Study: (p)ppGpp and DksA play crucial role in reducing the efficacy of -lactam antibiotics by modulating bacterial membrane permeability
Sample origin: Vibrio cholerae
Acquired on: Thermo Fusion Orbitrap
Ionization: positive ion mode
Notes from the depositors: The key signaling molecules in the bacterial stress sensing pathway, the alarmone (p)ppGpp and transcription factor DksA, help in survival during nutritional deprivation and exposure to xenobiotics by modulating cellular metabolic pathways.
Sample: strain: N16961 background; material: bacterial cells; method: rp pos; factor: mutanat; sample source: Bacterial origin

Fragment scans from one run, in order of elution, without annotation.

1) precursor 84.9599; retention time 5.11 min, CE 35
51.713 / 81.2%
52.251 / 78.4%
58.600 / 95.6%
60.318 / 75.8%
68.888 / 100.0%
69.860 / 99.4%
74.110 / 76.3%
76.688 / 77.8%

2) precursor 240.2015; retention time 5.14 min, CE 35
88.933 / 96.8%
95.116 / 83.9%
112.025 / 100.0%
116.941 / 80.0%

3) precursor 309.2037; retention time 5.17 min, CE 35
58.711 / 13.9%
83.632 / 16.0%
93.371 / 13.7%
98.742 / 13.7%
119.239 / 14.0%
123.405 / 14.5%
141.469 / 15.0%
146.281 / 16.2%
164.751 / 13.4%
172.783 / 14.4%
173.537 / 35.5%
190.725 / 14.0%
203.738 / 16.6%
309.205 / 100.0%

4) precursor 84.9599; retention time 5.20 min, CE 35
53.377 / 79.2%
53.912 / 95.0%
58.186 / 100.0%
58.779 / 80.8%

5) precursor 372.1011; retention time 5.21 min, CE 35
73.047 / 100.0%
74.047 / 11.2%
74.050 / 6.8%
91.058 / 77.6%
92.057 / 8.9%
92.061 / 9.2%
138.055 / 10.2%
268.979 / 16.4%
269.980 / 21.5%
285.011 / 37.4%
286.011 / 51.3%
300.063 / 5.3%
355.070 / 10.1%
356.072 / 58.1%

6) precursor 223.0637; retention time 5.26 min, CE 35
73.047 / 20.6%
93.070 / 19.7%
149.024 / 44.7%
209.012 / 100.0%
223.065 / 43.3%

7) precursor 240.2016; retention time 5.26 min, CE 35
53.276 / 76.0%
53.426 / 65.2%
55.349 / 72.5%
77.790 / 66.6%
78.505 / 82.0%
95.297 / 68.8%
111.721 / 79.7%
240.203 / 100.0%

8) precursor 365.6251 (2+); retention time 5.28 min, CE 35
84.045 / 44.2%
102.055 / 27.9%
120.045 / 12.5%
130.050 / 32.7%
148.040 / 4.2%
148.061 / 14.3%
163.057 / 6.5%
168.066 / 12.2%
178.073 / 100.0%
179.077 / 6.5%
214.072 / 7.4%
297.111 / 11.2%
343.117 / 4.5%
454.148 / 7.5%

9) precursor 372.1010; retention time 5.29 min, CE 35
73.047 / 100.0%
74.047 / 12.9%
74.050 / 10.1%
91.058 / 92.4%
92.057 / 14.7%
92.061 / 6.7%
159.155 / 4.1%
268.979 / 11.4%
269.979 / 22.1%
285.011 / 34.8%
286.011 / 60.1%
300.063 / 6.0%
355.071 / 8.4%
356.072 / 55.8%

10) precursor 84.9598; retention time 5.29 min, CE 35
56.316 / 80.0%
56.965 / 98.9%
60.999 / 81.0%
61.102 / 100.0%
63.385 / 88.3%
63.813 / 81.2%
66.802 / 72.0%
74.955 / 85.0%

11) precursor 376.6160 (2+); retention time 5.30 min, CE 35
84.045 / 18.5%
102.055 / 7.9%
130.050 / 11.9%
149.973 / 6.6%
150.006 / 7.4%
155.511 / 6.7%
178.073 / 100.0%
179.057 / 7.4%
179.076 / 8.0%
448.133 / 8.1%
547.167 / 7.5%
575.161 / 13.2%
586.338 / 7.4%
605.825 / 6.5%

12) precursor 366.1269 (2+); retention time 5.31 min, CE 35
84.045 / 45.0%
102.055 / 24.8%
120.045 / 11.9%
130.050 / 34.0%
148.040 / 3.9%
148.061 / 17.0%
163.057 / 4.8%
168.066 / 13.1%
178.073 / 100.0%
179.076 / 7.4%
214.072 / 10.2%
297.110 / 10.4%
454.150 / 6.0%
471.176 / 4.4%

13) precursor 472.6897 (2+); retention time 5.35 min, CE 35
96.045 / 6.2%
98.060 / 5.1%
126.056 / 22.1%
138.056 / 100.0%
144.066 / 12.8%
168.066 / 23.1%
173.549 / 13.7%
186.077 / 18.9%
204.087 / 31.6%
298.091 / 5.1%
369.129 / 10.0%
452.165 / 12.5%
741.294 / 40.9%
742.300 / 7.6%

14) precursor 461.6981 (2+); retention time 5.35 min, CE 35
73.047 / 14.0%
126.055 / 20.0%
128.071 / 25.0%
138.056 / 100.0%
144.066 / 22.7%
168.066 / 26.8%
173.093 / 35.2%
186.077 / 19.8%
204.087 / 34.3%
262.141 / 13.7%
302.136 / 15.2%
359.030 / 45.1%
429.091 / 38.1%
445.123 / 17.4%

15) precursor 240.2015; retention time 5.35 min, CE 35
101.003 / 85.1%
127.931 / 84.9%
149.087 / 85.9%
236.889 / 100.0%

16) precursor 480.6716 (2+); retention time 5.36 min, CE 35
78.290 / 10.4%
126.055 / 26.7%
138.056 / 48.9%
144.066 / 11.4%
186.077 / 13.5%
204.087 / 15.2%
336.984 / 10.9%
356.623 / 11.2%
379.133 / 40.0%
379.635 / 12.4%
385.093 / 11.8%
445.154 / 12.1%
480.674 / 100.0%
757.260 / 15.6%

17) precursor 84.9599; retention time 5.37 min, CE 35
56.965 / 100.0%
67.194 / 88.2%
74.373 / 67.7%

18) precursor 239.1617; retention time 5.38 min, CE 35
67.980 / 28.4%
91.058 / 33.4%
221.086 / 35.1%
239.163 / 100.0%

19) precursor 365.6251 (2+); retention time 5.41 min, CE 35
76.699 / 7.2%
84.045 / 47.4%
102.055 / 20.8%
120.045 / 10.8%
130.050 / 38.3%
148.061 / 17.7%
163.057 / 11.3%
168.066 / 11.6%
178.073 / 100.0%
214.072 / 12.2%
246.180 / 7.5%
297.111 / 7.6%
617.199 / 9.1%
697.674 / 8.4%

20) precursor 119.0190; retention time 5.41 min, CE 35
52.040 / 67.3%
59.049 / 90.3%
66.886 / 66.2%
91.055 / 100.0%

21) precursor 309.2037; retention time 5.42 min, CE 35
80.948 / 13.7%
82.041 / 12.7%
89.084 / 15.0%
126.827 / 14.1%
149.985 / 17.3%
149.993 / 14.5%
150.001 / 12.0%
150.009 / 13.8%
160.950 / 12.0%
213.262 / 12.1%
309.205 / 100.0%

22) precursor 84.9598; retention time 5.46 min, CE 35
54.508 / 91.4%
56.804 / 76.5%
60.209 / 79.2%
61.039 / 74.5%
69.696 / 68.6%
70.828 / 100.0%
74.453 / 75.5%
80.266 / 86.5%

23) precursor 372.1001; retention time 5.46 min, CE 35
73.047 / 100.0%
74.047 / 15.3%
74.050 / 8.9%
91.058 / 85.8%
92.057 / 14.8%
92.061 / 13.7%
267.000 / 6.7%
268.980 / 16.5%
269.980 / 17.8%
285.011 / 33.7%
286.011 / 55.7%
300.063 / 5.7%
355.072 / 5.4%
356.072 / 48.6%

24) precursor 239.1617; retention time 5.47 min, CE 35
73.047 / 44.3%
89.060 / 32.2%
91.058 / 22.4%
239.162 / 100.0%

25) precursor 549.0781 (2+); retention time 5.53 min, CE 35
136.062 / 100.0%
159.059 / 15.5%
177.033 / 7.9%
312.050 / 10.0%
317.058 / 8.4%
330.061 / 14.1%
410.027 / 10.8%
428.038 / 29.4%
451.997 / 7.4%
500.092 / 8.9%
549.080 / 37.9%
572.144 / 10.4%
590.156 / 16.1%
670.122 / 8.8%

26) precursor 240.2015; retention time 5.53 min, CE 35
63.615 / 97.2%
74.011 / 84.1%
77.268 / 76.1%
106.968 / 88.5%
164.572 / 100.0%
168.391 / 95.2%

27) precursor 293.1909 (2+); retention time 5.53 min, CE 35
57.070 / 15.7%
59.049 / 24.4%
62.060 / 14.5%
81.070 / 23.5%
85.101 / 11.7%
99.044 / 11.9%
102.092 / 100.0%
123.117 / 53.4%
145.050 / 32.6%
149.024 / 63.2%
193.139 / 75.4%
193.641 / 12.1%
202.108 / 71.0%
293.192 / 55.8%

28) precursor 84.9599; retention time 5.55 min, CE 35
50.158 / 100.0%
54.167 / 97.6%
73.532 / 93.4%
73.667 / 89.6%

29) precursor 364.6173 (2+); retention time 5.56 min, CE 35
84.045 / 76.1%
102.056 / 31.5%
120.045 / 17.1%
130.051 / 50.3%
148.061 / 12.7%
168.066 / 19.6%
173.547 / 29.7%
176.058 / 24.5%
214.073 / 12.1%
295.095 / 100.0%
296.098 / 11.4%
313.106 / 17.9%
341.101 / 30.9%
452.133 / 9.4%

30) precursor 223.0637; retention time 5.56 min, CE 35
57.070 / 14.4%
79.998 / 13.8%
149.024 / 35.0%
209.013 / 100.0%
223.064 / 40.8%

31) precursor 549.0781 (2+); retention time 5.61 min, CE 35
136.062 / 100.0%
159.059 / 13.1%
177.034 / 9.6%
312.051 / 10.3%
317.059 / 10.9%
330.061 / 12.7%
410.028 / 11.1%
428.038 / 26.0%
451.997 / 5.8%
500.092 / 7.3%
527.123 / 5.5%
549.081 / 24.9%
590.156 / 16.6%
670.122 / 9.6%

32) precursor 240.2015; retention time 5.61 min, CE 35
90.969 / 46.8%
201.072 / 48.4%
227.981 / 46.5%
240.203 / 100.0%

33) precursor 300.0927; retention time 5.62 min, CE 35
51.926 / 7.6%
136.062 / 100.0%
137.066 / 8.6%
236.790 / 9.5%
253.161 / 9.2%
281.028 / 8.1%

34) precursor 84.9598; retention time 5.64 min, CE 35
50.414 / 83.7%
53.341 / 88.3%
54.240 / 91.9%
54.969 / 85.5%
59.181 / 80.7%
60.000 / 83.2%
62.407 / 83.8%
62.487 / 92.7%
66.524 / 95.5%
78.299 / 100.0%

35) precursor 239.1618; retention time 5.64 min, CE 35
63.900 / 30.5%
73.047 / 59.3%
74.876 / 33.4%
89.032 / 34.8%
91.058 / 36.7%
225.061 / 42.2%
239.162 / 100.0%

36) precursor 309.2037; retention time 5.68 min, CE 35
50.726 / 13.4%
66.193 / 13.9%
72.688 / 12.3%
73.153 / 12.2%
77.039 / 14.4%
150.497 / 14.7%
150.999 / 15.5%
173.536 / 29.1%
182.413 / 15.7%
183.246 / 13.9%
226.459 / 14.3%
309.206 / 100.0%

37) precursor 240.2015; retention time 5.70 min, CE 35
65.052 / 70.5%
88.905 / 82.7%
109.093 / 67.7%
149.181 / 70.0%
159.850 / 79.8%
240.203 / 100.0%

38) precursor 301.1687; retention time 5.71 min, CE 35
53.074 / 32.4%
63.948 / 27.1%
74.060 / 29.6%
84.960 / 100.0%
214.125 / 29.0%
284.857 / 30.8%
301.169 / 84.6%

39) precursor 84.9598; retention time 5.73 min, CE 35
56.965 / 100.0%
79.819 / 93.9%

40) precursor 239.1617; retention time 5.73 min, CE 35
70.979 / 28.4%
73.047 / 46.5%
77.945 / 29.3%
81.938 / 28.9%
86.944 / 29.7%
239.163 / 100.0%

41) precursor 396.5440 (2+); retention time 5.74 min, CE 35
95.049 / 4.9%
102.038 / 4.5%
114.038 / 10.5%
124.076 / 7.3%
132.048 / 4.6%
136.062 / 100.0%
137.066 / 4.3%
243.118 / 11.9%
312.050 / 4.8%
316.942 / 4.8%
318.897 / 11.5%
387.540 / 5.3%
451.997 / 4.1%
531.964 / 13.2%

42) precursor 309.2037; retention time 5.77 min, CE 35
80.948 / 13.8%
89.886 / 12.5%
102.043 / 15.6%
104.900 / 14.4%
309.205 / 100.0%

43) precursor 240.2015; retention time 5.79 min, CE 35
87.948 / 100.0%
89.038 / 78.9%
101.108 / 85.2%
115.053 / 88.4%

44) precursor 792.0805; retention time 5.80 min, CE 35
113.890 / 39.3%
136.062 / 100.0%
284.686 / 43.2%
312.051 / 55.1%
479.516 / 45.8%
494.149 / 43.3%
531.964 / 66.2%

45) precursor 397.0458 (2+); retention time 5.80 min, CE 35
88.022 / 3.8%
95.050 / 5.5%
114.038 / 9.6%
124.076 / 6.3%
136.062 / 100.0%
137.059 / 4.2%
137.065 / 5.0%
173.548 / 5.8%
243.117 / 10.8%
300.886 / 4.1%
312.050 / 4.2%
318.896 / 13.9%
387.540 / 4.1%
531.964 / 12.0%

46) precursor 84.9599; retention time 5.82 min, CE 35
50.941 / 85.1%
52.214 / 90.5%
56.691 / 94.2%
60.853 / 100.0%
66.270 / 90.6%
67.145 / 96.8%
77.975 / 90.5%

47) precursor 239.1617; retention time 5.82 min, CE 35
73.047 / 31.7%
73.074 / 30.4%
91.058 / 29.2%
239.163 / 100.0%

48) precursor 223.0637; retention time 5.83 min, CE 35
60.084 / 19.7%
66.037 / 19.8%
73.041 / 20.5%
73.047 / 46.3%
73.098 / 19.3%
83.086 / 21.2%
84.040 / 18.7%
91.058 / 20.8%
91.876 / 19.6%
149.024 / 47.8%
151.085 / 20.9%
164.929 / 18.8%
209.013 / 100.0%
223.064 / 21.3%

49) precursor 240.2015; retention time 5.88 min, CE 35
51.002 / 50.0%
73.065 / 50.0%
85.951 / 60.1%
96.915 / 54.6%
108.869 / 55.9%
118.125 / 62.3%
189.897 / 52.5%
240.202 / 100.0%

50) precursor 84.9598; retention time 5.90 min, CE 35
52.904 / 95.6%
56.873 / 84.7%
58.542 / 100.0%
68.328 / 90.0%
76.870 / 97.6%

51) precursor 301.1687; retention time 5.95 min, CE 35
53.932 / 26.6%
56.965 / 42.1%
84.960 / 100.0%
150.075 / 26.6%
157.872 / 30.0%
197.102 / 30.9%
212.989 / 30.8%
226.214 / 28.0%
301.170 / 75.3%

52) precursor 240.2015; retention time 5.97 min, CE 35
163.124 / 81.0%
202.115 / 72.7%
214.250 / 70.0%
240.202 / 100.0%

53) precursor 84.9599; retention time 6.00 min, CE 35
52.323 / 91.7%
55.254 / 86.8%
56.086 / 81.7%
60.822 / 94.2%
60.874 / 95.1%
72.484 / 100.0%

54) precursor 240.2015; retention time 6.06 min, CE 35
52.421 / 65.3%
52.549 / 60.9%
52.715 / 59.6%
62.101 / 59.0%
63.799 / 79.1%
68.496 / 65.5%
71.574 / 62.6%
132.214 / 63.2%
240.203 / 100.0%

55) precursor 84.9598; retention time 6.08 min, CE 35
62.648 / 96.7%
72.494 / 100.0%

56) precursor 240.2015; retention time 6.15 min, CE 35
51.572 / 30.7%
57.664 / 32.1%
58.640 / 32.3%
61.213 / 30.1%
70.560 / 28.3%
80.325 / 28.7%
84.041 / 30.1%
112.087 / 30.2%
116.223 / 28.1%
151.366 / 27.3%
173.536 / 100.0%
199.416 / 27.1%
227.319 / 31.6%
240.202 / 69.7%

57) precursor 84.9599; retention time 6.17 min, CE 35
54.545 / 70.4%
62.166 / 100.0%
62.568 / 78.2%

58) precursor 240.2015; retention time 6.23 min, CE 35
52.030 / 62.7%
53.041 / 63.1%
73.034 / 68.9%
73.074 / 62.4%
81.891 / 61.3%
94.039 / 66.6%
117.981 / 76.8%
171.158 / 78.9%
240.203 / 100.0%

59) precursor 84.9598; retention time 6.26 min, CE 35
66.879 / 100.0%
67.698 / 76.3%

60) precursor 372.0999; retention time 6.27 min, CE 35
73.047 / 100.0%
74.047 / 13.0%
74.050 / 8.1%
91.058 / 86.4%
92.057 / 16.1%
92.061 / 8.8%
129.055 / 12.3%
167.935 / 7.0%
268.979 / 19.1%
269.980 / 26.3%
285.010 / 34.1%
286.011 / 63.6%
355.071 / 6.6%
356.072 / 58.1%
